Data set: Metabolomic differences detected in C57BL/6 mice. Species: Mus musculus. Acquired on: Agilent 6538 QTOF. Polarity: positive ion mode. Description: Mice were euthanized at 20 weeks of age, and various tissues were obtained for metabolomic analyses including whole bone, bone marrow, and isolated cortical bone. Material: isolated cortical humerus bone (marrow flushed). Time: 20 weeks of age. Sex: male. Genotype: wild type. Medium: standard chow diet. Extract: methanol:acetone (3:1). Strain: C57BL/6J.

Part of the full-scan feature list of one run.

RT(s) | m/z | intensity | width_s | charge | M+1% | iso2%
345 | 452.269 | 1.3e3 | 11 | - | - | -
345 | 282.277 | 1.1e3 | 15 | - | - | -
347 | 197.974 | 4.7e3 | 7 | - | - | -
347 | 498.254 | 2.4e3 | 10 | - | - | -
347 | 313.269 | 2.3e3 | 12 | - | - | -
347 | 460.262 | 2.2e3 | 5 | - | - | -
347 | 164.028 | 1.6e3 | 8 | - | - | -
347 | 198.860 | 1.6e3 | 22 | - | - | -
348 | 907.517 | 2.1e3 | 23 | - | - | -
348 | 146.093 | 1.2e3 | 19 | - | - | -
348 | 298.040 | 1.2e3 | 11 | - | - | -
348 | 110.912 | 1.1e3 | 40 | - | - | -
349 | 310.016 | 4.7e3 | 20 | - | - | -
349 | 211.993 | 3.9e3 | 14 | - | - | -
349 | 256.818 | 3.7e3 | 19 | - | - | -
349 | 651.526 | 3.2e3 | 14 | 1 | 49 | -
349 | 625.515 | 1.9e3 | 7 | - | - | -
349 | 196.860 | 1.7e3 | 57 | - | - | -
349 | 325.990 | 1.5e3 | 15 | - | - | -
351 | 505.797 | 5.9e3 | 8 | - | - | -
351 | 491.786 | 5.1e3 | 8 | 2 | 75 | -
351 | 502.751 | 4.5e3 | 8 | - | - | -
351 | 887.552 | 4.4e3 | 11 | 1 | 67 | -
351 | 965.538 | 4.0e3 | 8 | 1 | 65 | 17
351 | 933.534 | 3.7e3 | 15 | 1 | 54 | -
351 | 506.306 | 2.9e3 | 7 | - | - | -
351 | 254.821 | 2.7e3 | 19 | - | - | -
351 | 495.766 | 1.6e3 | 5 | - | - | -
351 | 258.812 | 1.6e3 | 64 | - | - | -
351 | 599.497 | 1.4e3 | 12 | - | - | -
351 | 384.687 | 1.4e3 | 22 | - | - | -
351 | 123.939 | 1.4e3 | 12 | - | - | -
352 | 931.516 | 3.9e3 | 15 | 1 | 50 | -
352 | 266.051 | 3.6e3 | 15 | - | - | -
352 | 132.075 | 3.3e3 | 35 | - | - | -
352 | 180.100 | 2.0e3 | 8 | - | - | -
352 | 227.000 | 1.8e3 | 34 | - | - | -
352 | 247.070 | 1.8e3 | 7 | - | - | -
352 | 225.087 | 1.6e3 | 5 | - | - | -
352 | 282.271 | 1.5e3 | 22 | - | - | -
